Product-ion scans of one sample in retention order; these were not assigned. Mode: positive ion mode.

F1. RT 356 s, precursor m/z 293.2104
strong (>30%): 176.1086 177.1305 179.1196 192.1162 203.0349 223.1472 228.9657 247.1510 247.2059 247.2401 257.2019 275.2037 277.2029 285.0558 291.1930

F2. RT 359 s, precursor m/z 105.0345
strong (>30%): 78.0433 95.0567

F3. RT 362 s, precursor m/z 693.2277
strong (>30%): 337.1078 379.1144
medium (5-30%): 163.0780 337.0395 338.1141 339.1147 379.0323 380.1060
weak (<5%): 197.0623 241.2020 277.1165 289.1698 335.2166 380.0486 381.1225 474.3289 562.2725 691.4905

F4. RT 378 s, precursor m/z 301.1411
strong (>30%): 299.3532
medium (5-30%): 85.0549 123.0050 129.1219 159.1657 181.1252 217.0620 285.2239 286.0164 298.9595 299.2872
weak (<5%): 231.0600

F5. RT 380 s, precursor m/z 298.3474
strong (>30%): 279.2353 298.3492
medium (5-30%): 95.0837 280.2357
weak (<5%): 107.0863 121.0975 124.1242 149.0715 155.1060 158.1874 159.1944 164.1456 169.1270 179.1154 185.0907 195.1424 233.2247 237.1759

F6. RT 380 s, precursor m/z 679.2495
strong (>30%): 337.1068 365.1360
medium (5-30%): 338.1099 366.1389
weak (<5%): 261.1146 319.2275 336.2274 338.0721 367.1511 381.1227 451.2301 677.4178

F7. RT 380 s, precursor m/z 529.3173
strong (>30%): 121.0684 177.1109 526.8537 529.3095
medium (5-30%): 87.0490 89.0587 133.0862 165.0897 209.1006 210.1182 227.1247 291.2350 292.2285 323.2021 331.1784 375.2008 387.2360 527.3038

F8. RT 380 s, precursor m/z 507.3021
strong (>30%): 85.1013 89.0627 119.0836 133.0908 134.0959 165.0960 177.1167 209.1210 237.1489 463.2491 505.3102
medium (5-30%): 218.1232 227.1617 261.1113 291.2361 299.2449 327.2149 415.2661

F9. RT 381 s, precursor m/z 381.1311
strong (>30%): 261.1051 262.1120 341.2143 359.1693 359.2298 363.3135 379.1545
medium (5-30%): 80.9477 115.0806 153.0326 167.1487 168.1074 185.0268 263.1210 293.0998 314.3073 365.2612 379.2468

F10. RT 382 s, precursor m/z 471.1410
strong (>30%): 85.1043 109.0997 133.0857 157.0857 163.0801 165.0791 188.0876 199.0945 258.1986 262.1201 297.1519 307.1403 469.3636 471.1375
medium (5-30%): 97.0634 103.0422 188.1088 452.3715

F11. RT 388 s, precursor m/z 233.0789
strong (>30%): 107.0837 163.1555 217.1539

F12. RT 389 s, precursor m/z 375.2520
strong (>30%): 375.2507
weak (<5%): 119.0491 121.1003 133.0871 147.0742 149.0133 149.0568 189.1638 195.0814 195.1235 249.1271 277.2306 284.1988 317.1024 340.7871 359.2399 371.2210 373.2036

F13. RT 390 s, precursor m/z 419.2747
strong (>30%): 419.2758
medium (5-30%): 163.0739 365.1721
weak (<5%): 89.0654 111.0793 133.0913 151.0982 163.0424 163.1037 177.1155 207.0288 229.1526 239.1378 274.1620 309.1028 309.9836 336.1753 399.2566

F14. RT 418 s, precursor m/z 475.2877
strong (>30%): 187.0236 215.0182 271.0799
medium (5-30%): 141.0174 159.0316 169.0155 197.0120 216.0231 243.0888 272.0797 299.1466 327.1439 345.1610 401.2079 402.2171 473.3081
weak (<5%): 233.0229 289.0836

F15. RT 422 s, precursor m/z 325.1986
strong (>30%): 325.1967
medium (5-30%): 186.2205
weak (<5%): 109.0671 140.1077 171.9961 183.1366 184.1842 186.1046 195.0542 213.1125 221.2325 245.7203 265.2650 269.1280 279.2035 280.1119 291.1939 309.2168

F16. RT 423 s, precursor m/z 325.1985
strong (>30%): 325.1988
medium (5-30%): 186.2153 303.1057
weak (<5%): 137.0992 157.1149 186.8704 194.1435 212.0110 307.2548 319.0170 323.1363

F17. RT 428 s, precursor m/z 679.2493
strong (>30%): 337.1064 365.1345 677.4790
medium (5-30%): 338.1060 366.1362
weak (<5%): 123.0454 171.1106 337.0239 338.0754 365.0403 367.1391 466.2453 555.1735 676.4723 677.0287 677.2097 677.2457 677.3652

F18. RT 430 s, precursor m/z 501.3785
strong (>30%): 499.3683
medium (5-30%): 101.0630 109.1048 135.0815 215.1185 225.1208 249.1270 249.1627 261.1227 265.1459 287.1255 327.1216 365.1924 439.1444 485.3823 499.1962 499.3197 499.4525

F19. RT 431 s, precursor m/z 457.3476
strong (>30%): 457.3524
medium (5-30%): 270.2296 325.2943 439.3447 455.3450
weak (<5%): 151.1434 161.1111 203.1848 217.1650 232.2165 241.1759 299.1983 319.2683 326.2641 339.2193 411.3297 439.3794 455.2523

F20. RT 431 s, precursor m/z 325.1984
strong (>30%): 325.2002
weak (<5%): 117.0564 161.1238 171.1066 186.0955 242.2239 273.2641 307.1758 309.2848 323.2296

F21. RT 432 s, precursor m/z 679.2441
strong (>30%): 337.1068 365.1367
medium (5-30%): 337.0332 338.1202 366.1342 677.4223 677.4811
weak (<5%): 117.0915 131.0686 189.1147 365.0039 467.2543 553.3010 676.4157 676.4984 677.2841 677.3496 679.2464

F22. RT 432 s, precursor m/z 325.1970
strong (>30%): 325.1968
medium (5-30%): 149.1345 166.0676 169.1228 183.1607 184.2059 186.2223 233.0481 267.2762 273.2633 323.1549
weak (<5%): 97.1077 269.1242 306.1389 307.2051 309.3214

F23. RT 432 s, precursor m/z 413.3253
strong (>30%): 413.3195
medium (5-30%): 157.1075 177.1337 183.1085 229.1561 255.2171 411.3566
weak (<5%): 189.1207 196.8143 205.1749 239.1231 253.1318 257.1515 279.2266 289.2743 345.3144 351.3183 411.2888

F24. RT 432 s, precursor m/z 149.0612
strong (>30%): 149.0612
medium (5-30%): 105.0389

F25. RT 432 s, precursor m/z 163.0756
strong (>30%): 163.0789
medium (5-30%): 101.9025 105.0327

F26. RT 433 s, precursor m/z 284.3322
strong (>30%): 284.3312
medium (5-30%): 121.0962 155.1115 165.1650 240.2585 243.2249 248.2490 266.2509 282.2800
weak (<5%): 139.1045 265.2473

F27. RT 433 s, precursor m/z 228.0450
strong (>30%): 95.0770 109.1003 149.1322 169.0559 169.1162 211.0989

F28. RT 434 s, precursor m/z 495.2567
strong (>30%): 495.2568
medium (5-30%): 79.0603 85.1093 164.9265 202.0664 221.1353 233.1763 283.1862 284.1766 427.1983 439.1912 439.3348 459.3665 479.3823 480.3853 492.1823 493.2696 493.3180

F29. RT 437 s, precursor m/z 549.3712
strong (>30%): 549.3769
medium (5-30%): 115.0634 174.1008 195.1061 225.0705 229.9317 233.0816 234.0837 263.2303 271.2023 337.0982 338.1047 546.3553 546.4058 546.8575 547.3094 547.3642 547.3975

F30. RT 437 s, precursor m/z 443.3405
strong (>30%): 169.1049 182.1133 191.1095 193.1774 195.1016 221.1472 229.2014 232.0854 235.1512 257.2028 272.1660 299.2502 299.2698 389.1829 391.3328 409.3378 427.3428 441.3136

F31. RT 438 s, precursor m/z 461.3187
strong (>30%): 461.3154
medium (5-30%): 85.1026 125.0698 147.1184 149.0432 173.0842 175.1510 203.1756 331.3033 333.2384 370.1947 391.3319 401.3384 423.2299 425.3196 426.3488 446.3337 459.3813

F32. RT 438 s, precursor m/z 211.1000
strong (>30%): 149.0593
medium (5-30%): 105.0354 149.9736 193.1577 211.0987

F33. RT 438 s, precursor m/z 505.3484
strong (>30%): 505.3519
medium (5-30%): 123.1144 161.0741 195.0941 251.1143 259.0984 267.2330 279.2365 297.2296 303.2900 313.1840 337.1461 365.2015 451.2659 502.3603 502.3907 503.1908 503.3810

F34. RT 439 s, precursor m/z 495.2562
strong (>30%): 385.1532 441.1802 441.2115 479.3896
medium (5-30%): 97.1014 107.0756 148.1059 251.0130 275.2715 283.1721 317.1600 385.1061 442.2110 475.3226 480.3278 480.3921 480.4241 493.3518

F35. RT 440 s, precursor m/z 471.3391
strong (>30%): 471.3419
medium (5-30%): 124.1223 125.0576 178.1274 185.0113 203.0205 227.1250 261.1013 299.2645 312.3158 313.2702 357.2560 366.2846 398.3429 468.4489 469.2910 469.3137 469.3434

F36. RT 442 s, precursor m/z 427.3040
strong (>30%): 311.2921 411.3208 427.3088
medium (5-30%): 163.1159 191.1755 221.1922 225.0719 235.0730 241.1849 251.1853 269.1614 289.1595 327.3081 363.3013 377.3579 393.2597 407.3601 425.3629

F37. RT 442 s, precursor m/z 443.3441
strong (>30%): 109.1015 149.1234 175.1426 199.1307 225.0944 255.2038 285.1891 313.2158 315.2312 337.2888 355.2799 379.3422 424.3180 425.3358 441.1956 441.2515 441.2978 441.3382

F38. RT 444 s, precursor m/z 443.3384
strong (>30%): 443.3326
medium (5-30%): 135.1213 179.1061 187.1213 201.1626 233.0842 243.2119 245.2340 255.1624 265.2514 315.0667 354.3071 355.2446 385.3405 409.2711 425.3264 425.3831 441.3164

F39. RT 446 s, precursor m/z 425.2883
strong (>30%): 81.0727 91.0552 110.0677 133.1010 162.9759 167.0963 187.0749 203.1424 217.1918 244.1399 293.1044 296.2292 363.3183 369.3447 392.2475 407.3492 423.2208 423.3162

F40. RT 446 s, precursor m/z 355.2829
strong (>30%): 355.2789
medium (5-30%): 131.0923 135.1200 187.1299 236.2582 255.2332 257.2297 289.9669 313.2926 314.2518 314.3051 331.2883 332.3109 335.3164 349.2853 351.3026 353.2773
weak (<5%): 336.9694

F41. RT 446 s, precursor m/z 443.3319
strong (>30%): 441.3308 443.3381
medium (5-30%): 107.0925 111.1279 127.1097 136.1295 173.1108 175.1271 179.0663 201.1168 217.2011 230.1915 259.0381 273.1781 291.2750 425.3528 426.3092 426.3734

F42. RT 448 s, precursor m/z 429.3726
strong (>30%): 411.3665 427.3026
medium (5-30%): 95.0903 123.0881 129.0948 159.1038 165.1323 167.1770 177.1170 189.1197 247.2430 311.2346 311.2975 314.2524 383.3448 393.3402 394.3709 412.3755

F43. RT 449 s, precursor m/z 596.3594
strong (>30%): 234.9986 244.9843 262.9973 579.3279 580.3355
medium (5-30%): 173.0056 180.9879 188.9921 207.0026 216.9931 237.0417 263.9956 293.1221 319.0584 423.2762 449.2000 505.2611 579.2069

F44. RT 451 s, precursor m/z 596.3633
strong (>30%): 139.1553 167.1045 180.9892 234.9869 262.9919 263.9901 579.3138 580.3324 594.4552
medium (5-30%): 151.0790 199.0945 237.0475 242.1066 377.2812 397.1098 438.3416 593.4010 594.4260

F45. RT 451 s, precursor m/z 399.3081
strong (>30%): 161.1394 191.1726 197.1039 223.1370 243.1811 266.0786 352.2387 381.3410 397.2923 397.3991
medium (5-30%): 177.9293 179.1451 281.2556 337.3318 347.1486 394.8931 397.3366 397.3702

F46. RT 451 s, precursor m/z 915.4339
strong (>30%): 575.3036 601.3063
medium (5-30%): 233.1170 242.2049 265.1399 266.9296 309.2769 315.0788 331.0668 431.9361 519.1520 521.3460 527.2404 545.2614 545.3240 601.1766 601.2266 602.3142

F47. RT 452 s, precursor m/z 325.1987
strong (>30%): 143.0806 177.1466 183.0781 243.2045 245.2209 284.2632 290.3035 291.2600 304.2283 307.3020

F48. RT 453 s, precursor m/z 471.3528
strong (>30%): 134.0913 150.0724 175.1169 178.1593 179.1174 187.1438 207.1728 214.1474 245.2133 275.1657 290.2594 353.1755 395.3205 425.3312 469.2079 469.3319 469.3645 469.4377

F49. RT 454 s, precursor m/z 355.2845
strong (>30%): 355.2792
medium (5-30%): 147.0826 165.0885 183.1663 186.2240 193.1640 239.2058 313.2981 321.2273 331.3206 332.3145 335.2811 340.2195 353.3061

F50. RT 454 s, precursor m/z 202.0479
strong (>30%): 202.0484
medium (5-30%): 200.9661 201.0769

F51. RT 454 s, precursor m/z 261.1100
strong (>30%): 261.1108
medium (5-30%): 261.0667
weak (<5%): 260.1833 261.0029

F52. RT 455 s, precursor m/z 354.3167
strong (>30%): 115.1180 119.0795 121.0650 125.1374 141.0934 150.1214 161.1263 199.1696 227.1933 230.1346 246.9917 261.2355 302.2598 319.2809 332.3010 335.2791 352.2166 354.3202

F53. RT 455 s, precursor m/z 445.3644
strong (>30%): 411.3382 411.3510 427.3583 428.3449 429.3653 443.3320 445.3586
medium (5-30%): 107.0913 111.1236 171.1134 173.0960 287.2005 313.2522 393.3589 412.3598 427.2563 430.3759 443.2674

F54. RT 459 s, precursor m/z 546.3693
strong (>30%): 251.0602 325.1256 381.1905 455.2651
medium (5-30%): 149.1265 177.0557 177.1146 177.1722 179.0672 195.1545 196.0778 197.0842 207.0668 223.0582 241.0737 269.0517 269.1400 543.4012

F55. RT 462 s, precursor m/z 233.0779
strong (>30%): 233.0770
medium (5-30%): 233.0135 233.1815
weak (<5%): 233.0412

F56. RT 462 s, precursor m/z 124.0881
strong (>30%): 124.0897
weak (<5%): 100.0318

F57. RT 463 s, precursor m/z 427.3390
strong (>30%): 427.3376
medium (5-30%): 281.1632 407.3435
weak (<5%): 97.1004 105.0726 153.0598 153.0853 169.0868 191.1368 206.8834 229.1641 230.1410 237.1520 245.2360 383.3655 393.3215 411.3605 425.3324

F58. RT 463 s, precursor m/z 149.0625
strong (>30%): 105.0357 149.0607

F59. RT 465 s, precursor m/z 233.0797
strong (>30%): 233.0561 233.0822
medium (5-30%): 232.2789 233.0238 233.2072

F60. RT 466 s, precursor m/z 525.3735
strong (>30%): 523.2950 523.3573 525.3755
medium (5-30%): 85.0932 105.0362 127.1167 165.0603 183.0964 197.0536 203.1831 207.0951 211.0945 239.0544 243.1103 268.2758 277.1513 327.2545 425.1554

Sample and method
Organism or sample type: Homo sapiens
Mass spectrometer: maXis
This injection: extract: 80% methanol; treatment: decomposition of donor body outdoors; material: skin swab; method: reverse phase C18, positive ESI, maXis II; clinical group: deceased
Dataset: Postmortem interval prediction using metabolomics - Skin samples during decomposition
